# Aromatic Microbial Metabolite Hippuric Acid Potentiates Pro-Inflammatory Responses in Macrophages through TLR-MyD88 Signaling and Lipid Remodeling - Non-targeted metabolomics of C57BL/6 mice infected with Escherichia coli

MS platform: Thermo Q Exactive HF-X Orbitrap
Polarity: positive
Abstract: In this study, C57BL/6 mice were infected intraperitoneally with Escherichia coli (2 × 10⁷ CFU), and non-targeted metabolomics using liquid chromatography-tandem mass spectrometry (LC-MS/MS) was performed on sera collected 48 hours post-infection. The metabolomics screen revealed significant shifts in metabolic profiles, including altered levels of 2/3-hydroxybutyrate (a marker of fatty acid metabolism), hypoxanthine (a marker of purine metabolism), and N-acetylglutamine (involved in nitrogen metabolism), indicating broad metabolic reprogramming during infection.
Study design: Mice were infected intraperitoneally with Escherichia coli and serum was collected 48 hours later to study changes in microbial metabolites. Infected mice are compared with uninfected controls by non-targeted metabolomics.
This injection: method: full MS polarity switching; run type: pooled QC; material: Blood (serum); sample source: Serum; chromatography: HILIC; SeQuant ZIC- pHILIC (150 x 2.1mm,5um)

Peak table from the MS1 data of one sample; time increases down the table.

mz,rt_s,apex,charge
263.1648,85,4.9e5,-
313.2378,85,3.6e5,-
224.0638,86,6.1e6,-
393.2867,86,4.9e6,1
237.1491,86,4.6e6,1
451.3192,86,4.2e6,1
256.8511,86,3.6e6,3
255.1596,86,3.4e6,1
310.2382,86,2.8e6,1
338.3423,86,2.6e6,1
464.2838,86,2.4e6,1
431.0688,86,1.6e6,1
322.2125,86,1.5e6,2
264.0908,86,1.4e6,-
337.2743,86,1.1e6,-
496.2738,86,1.0e6,-
309.2065,86,9.8e5,-
315.0935,86,9.4e5,-
333.1192,86,9.2e5,-
315.2046,86,8.8e5,-
334.1169,86,7.9e5,-
199.0371,86,7.4e5,-
251.0474,86,6.8e5,-
151.1486,86,6.8e5,-
301.0591,86,6.5e5,-
226.0430,86,6.1e5,-
447.1002,86,5.8e5,-
285.2907,86,5.5e5,-
227.0402,86,4.4e5,-
226.0606,86,4.1e5,-
55.7652,86,4.0e5,-
269.2481,86,3.9e5,-
417.0168,86,3.4e5,-
55.7656,86,3.2e5,-
332.1201,87,6.2e6,-
279.1597,87,3.4e6,-
357.0499,87,3.3e6,-
263.2375,87,2.5e6,1
355.2849,87,1.9e6,-
453.2604,87,1.2e6,-
460.2549,87,9.6e5,-
437.2658,87,9.3e5,-
267.1725,87,9.3e5,-
284.2953,87,8.9e5,-
517.3317,87,8.2e5,-
358.0489,87,7.8e5,-
235.1334,87,7.7e5,-
225.1490,87,7.6e5,-
245.2270,87,7.6e5,-
84.2842,87,7.5e5,-
177.0875,87,7.4e5,-
500.3051,87,6.2e5,-
304.2488,87,6.1e5,-
265.2531,87,5.9e5,-
50.4760,87,5.9e5,-
482.2944,87,5.6e5,-
484.1167,87,5.6e5,-
485.2504,87,5.3e5,-
317.2481,87,4.9e5,-
339.2900,87,4.9e5,-
328.3215,87,4.6e5,-
330.1706,87,4.5e5,-
732.5552,87,4.3e5,-
415.2123,88,1.9e6,1
291.1961,88,7.2e5,-
357.3006,88,6.9e5,-
202.1444,88,6.9e5,-
387.1936,88,6.8e5,-
359.0469,88,6.3e5,-
300.2903,88,6.3e5,-
417.3371,88,6.3e5,-
282.2798,88,5.2e5,-
84.2850,88,5.2e5,-
432.2390,88,5.0e5,-
227.2011,88,5.0e5,-
179.1435,88,4.8e5,-
469.2555,88,4.8e5,-
341.1965,88,4.2e5,-
288.2539,88,3.7e5,-
205.0864,88,3.3e5,-
205.1592,88,3.2e5,-
419.7756,89,1.4e6,2
280.1863,89,9.4e5,3
223.1334,89,6.0e5,-
410.0977,89,5.6e5,-
295.1911,89,5.3e5,-
360.2022,89,4.3e5,-
283.1909,89,4.0e5,-
123.1172,90,1.7e6,-
363.2171,90,1.1e6,-
387.1809,90,1.0e6,-
193.1390,90,6.3e5,-
393.2520,90,5.6e5,-
253.1804,90,5.4e5,-
111.0444,90,4.9e5,-
301.0416,90,4.9e5,-
165.1278,90,4.7e5,-
267.1233,90,4.5e5,-
225.1854,90,4.4e5,-
200.1286,90,3.9e5,-
167.1436,90,3.5e5,-
185.1542,90,3.4e5,-
353.2692,90,3.3e5,-
203.1436,90,3.1e5,-
283.0310,91,1.6e6,-
374.3635,91,1.5e6,-
151.1122,91,1.1e6,-
125.0965,91,9.6e5,-
191.1647,91,8.6e5,-
121.0652,91,8.2e5,-
213.1491,91,7.4e5,-
209.1541,91,6.6e5,-
239.1284,91,6.3e5,-
250.1807,91,6.1e5,-
603.2939,91,5.9e5,-
143.1071,91,5.0e5,-
311.1859,91,4.9e5,-
304.1760,91,4.5e5,-
191.1072,91,3.9e5,-
297.1703,91,3.7e5,-
279.1961,91,3.4e5,-
191.1800,91,3.3e5,-
122.0815,91,3.1e5,-
209.1178,92,9.0e5,-
244.1913,92,8.5e5,-
324.0575,92,6.5e5,-
246.1705,92,5.5e5,-
213.1127,92,5.2e5,-
336.0786,92,4.6e5,-
109.1015,94,3.0e6,-
226.1806,94,9.0e5,-
357.2793,94,8.7e5,-
221.1178,94,7.1e5,-
183.1385,94,5.7e5,-
188.1286,94,5.4e5,-
185.1177,94,5.2e5,-
241.1804,94,5.2e5,-
271.1546,94,4.4e5,-
193.1593,94,3.9e5,-
340.0855,94,3.2e5,-
111.0808,95,1.9e6,-
137.0965,95,1.3e6,-
195.1385,95,1.2e6,-
113.0600,95,1.0e6,-
225.1127,95,7.3e5,-
269.1753,95,4.2e5,-
335.2223,95,3.6e5,-
97.0651,96,3.3e6,-
99.0443,96,1.4e6,-
107.0858,96,1.2e6,-
163.1121,96,8.6e5,-
135.0808,96,7.9e5,-
251.1283,96,6.1e5,-
197.1541,96,5.1e5,-
227.0228,96,4.6e5,-
288.1812,96,4.1e5,-
326.2698,96,3.3e5,-
169.0864,97,2.4e6,-
115.0757,97,1.9e6,-
121.1015,97,1.9e6,-
228.1964,97,1.4e6,-
181.1228,97,1.3e6,-
139.0757,97,1.3e6,-
211.1334,97,9.1e5,-
243.1022,97,9.0e5,-
171.1020,97,7.6e5,-
169.1227,97,6.4e5,-
129.0913,97,5.3e5,-
85.0651,97,4.8e5,-
211.1698,97,3.8e5,-
484.1166,97,3.1e5,-
141.0914,98,1.3e6,-
109.0651,98,1.2e6,-
153.0914,98,1.2e6,-
265.1965,98,1.1e6,-
227.1283,98,1.1e6,-
260.1862,98,1.0e6,-
399.1770,98,8.7e5,-
404.2076,98,7.6e5,-
195.1021,98,7.2e5,-
125.0601,98,6.7e5,-
241.1439,98,6.1e5,-
267.1597,98,6.1e5,-
361.2744,98,6.0e5,-
318.1918,98,5.5e5,-
290.1603,98,5.4e5,-
177.1279,98,5.3e5,-
127.1121,98,5.2e5,-
232.1549,98,4.9e5,-
251.1647,98,4.7e5,-
269.1389,98,4.7e5,-
194.1126,98,4.5e5,-
211.0971,98,4.2e5,-
105.0339,98,3.7e5,-
285.1702,98,3.7e5,-
399.3262,98,3.6e5,-
101.0600,99,1.3e6,-
155.1071,99,1.3e6,-
274.1654,99,5.3e5,-
131.0706,99,4.8e5,-
486.3629,99,4.6e5,-
283.1546,99,3.6e5,-
83.0494,99,3.5e5,-
188.1650,100,1.6e6,-
183.1021,100,1.4e6,-
336.2023,100,5.6e5,-
324.2023,100,3.8e5,-
278.1862,101,5.5e6,2
58.0385,101,3.0e6,-
271.1783,101,6.3e5,-
260.1498,101,6.0e5,-
199.1334,101,5.2e5,-
292.1760,101,5.1e5,-
151.0758,101,4.2e5,-
703.5763,103,3.3e6,1
481.2823,103,2.4e6,-
485.3595,103,1.8e6,-
362.7596,103,1.1e6,-
701.5607,103,1.1e6,-
268.1912,103,1.0e6,-
244.1868,103,1.0e6,-
531.3110,103,9.1e5,-
184.0610,103,8.3e5,-
484.2315,103,7.2e5,-
621.3045,103,7.0e5,-
360.2387,103,6.7e5,-
248.1497,103,6.3e5,-
229.1440,103,5.2e5,-
157.0864,103,3.8e5,-
298.1147,104,2.8e6,1
346.2230,104,1.4e6,-
192.1154,104,1.2e6,-
139.1121,104,1.1e6,-
197.1178,104,8.2e5,-
127.0757,104,7.8e5,-
130.0655,104,7.7e5,-
410.3272,104,7.1e5,-
216.1236,104,6.6e5,-
190.0867,104,5.4e5,-
535.3227,104,5.2e5,-
731.6076,104,4.2e5,-
528.3101,104,4.1e5,-
73.0650,105,2.5e6,-
166.1442,105,2.2e6,-
524.3906,105,1.2e6,-
215.1284,105,8.6e5,-
124.9997,105,7.6e5,-
278.1603,105,6.9e5,-
552.4036,105,5.8e5,-
180.1598,105,4.7e5,-
149.1177,106,5.1e6,-
462.2682,106,4.6e6,1
570.3568,106,2.7e6,1
428.3741,106,1.1e6,-
262.1655,106,9.4e5,-
131.1070,106,7.2e5,-
330.3370,106,6.3e5,-
448.3430,106,6.0e5,-
60.7052,106,5.9e5,-
143.1071,106,4.9e5,-
185.0771,106,4.8e5,-
426.3585,107,6.5e6,1
548.3725,107,3.8e6,1
63.1478,107,3.0e6,-
516.3003,107,2.9e6,1
498.2894,107,2.9e6,1
480.3095,107,2.7e6,-
508.3408,107,2.7e6,-
424.3429,107,2.6e6,1
550.3878,107,2.5e6,1
58.3739,107,2.2e6,-
538.3879,107,2.1e6,-
555.3652,107,1.4e6,1
500.2778,107,1.4e6,-
175.1527,107,1.1e6,-
506.3605,107,1.1e6,-
142.0852,107,8.9e5,-
117.0913,107,8.8e5,-
547.3492,107,8.0e5,-
63.2593,107,7.9e5,-
504.3094,107,7.6e5,-
388.2548,107,6.8e5,-
131.3436,107,6.8e5,-
63.2598,107,6.6e5,-
60.5931,107,5.8e5,-
58.0385,108,4.6e6,-
131.0912,108,2.9e6,-
60.4812,108,2.9e6,-
131.0928,108,2.6e6,-
63.1483,108,2.2e6,-
130.5873,108,1.8e6,-
130.5889,108,1.5e6,-
420.2598,108,1.4e6,-
156.1119,108,1.3e6,-
58.1500,108,1.1e6,-
136.0834,108,1.0e6,-
536.3721,108,1.0e6,-
497.3633,108,9.8e5,-
142.0834,108,9.7e5,-
590.3829,108,9.3e5,-
220.1102,108,9.0e5,-
572.3724,108,8.2e5,-
131.3421,108,7.7e5,-
510.3930,108,7.4e5,-
60.5927,108,7.0e5,-
566.3242,108,6.5e5,-
479.3332,108,5.9e5,-
59.0495,108,5.9e5,-
424.3067,108,5.4e5,-
130.8383,108,5.0e5,-
136.3344,108,4.5e5,-
142.3358,108,4.4e5,-
266.1604,108,4.4e5,-
422.3273,108,4.4e5,-
136.5880,108,3.5e5,-
60.4817,109,2.3e6,-
58.3741,109,2.0e6,-
347.2222,109,1.5e6,1
136.0851,109,9.6e5,-
344.2285,109,8.8e5,-
86.0965,109,5.9e5,-
313.2743,109,5.8e5,-
104.1073,110,4.0e6,-
58.3744,110,1.6e6,-
478.3303,110,1.1e6,-
122.0967,110,9.2e5,-
539.3912,110,6.4e5,-
60.7056,110,5.5e5,-
127.0317,110,5.3e5,-
524.2740,110,4.7e5,-
400.3429,112,5.8e6,1
58.0389,112,3.5e6,-
398.3272,112,2.4e6,-
130.3359,112,1.1e6,-
58.1504,112,9.3e5,-
509.3443,112,7.9e5,-
55.2594,113,5.6e6,-
130.0835,113,5.0e6,-
55.2598,113,4.9e6,-
130.0850,113,4.8e6,-
546.3470,113,4.6e6,-
57.9260,113,3.8e6,-
57.9265,113,3.3e6,-
508.3772,113,2.6e6,1
124.3343,113,2.1e6,-
124.3358,113,1.9e6,-
256.1313,113,1.4e6,-
502.3295,113,1.3e6,-
130.3343,113,1.3e6,-
522.3791,113,1.2e6,-
283.1757,113,1.1e6,-
120.0811,113,1.1e6,-
493.1407,113,7.3e5,-
499.5720,113,7.1e5,-
127.0304,113,5.7e5,-
166.0867,113,5.6e5,-
481.3129,113,5.5e5,-
322.2121,113,4.9e5,-
442.2906,113,3.9e5,-
482.3252,114,6.4e6,1
239.1494,114,5.2e6,1
300.2028,114,1.4e6,-
480.3459,114,1.2e6,-
560.3356,114,9.9e5,-
125.0001,114,7.9e5,-
150.1210,114,3.9e5,-
496.3579,115,3.6e6,1
372.3115,115,3.4e6,1
256.1759,115,3.2e6,-
174.1130,115,2.7e6,-
208.0973,115,1.6e6,-
98.9845,115,1.2e6,-
206.1756,115,1.0e6,-
57.8153,115,1.0e6,-
396.3116,115,9.5e5,-
146.0605,115,4.4e5,-
54.9244,115,4.2e5,-
468.3095,116,6.6e6,1
482.3616,116,4.7e6,1
370.2959,116,3.3e6,1
520.3592,116,2.2e6,-
343.2962,116,1.8e6,-
540.3672,116,1.7e6,1
368.2801,116,1.2e6,-
156.1387,116,1.1e6,-
86.0966,116,1.0e6,-
584.3357,116,9.8e5,-
442.3535,116,8.9e5,-
240.2326,116,8.5e5,-
349.2378,116,7.9e5,-
356.2802,116,6.3e5,-
443.3566,116,6.1e5,-
224.0675,116,5.6e5,-
496.2848,116,5.1e5,-
127.1121,116,5.0e5,-
132.1023,116,4.5e5,-
98.0967,116,4.3e5,-
125.0601,116,3.8e5,-
177.1126,116,3.7e5,-
83.0494,116,3.5e5,-
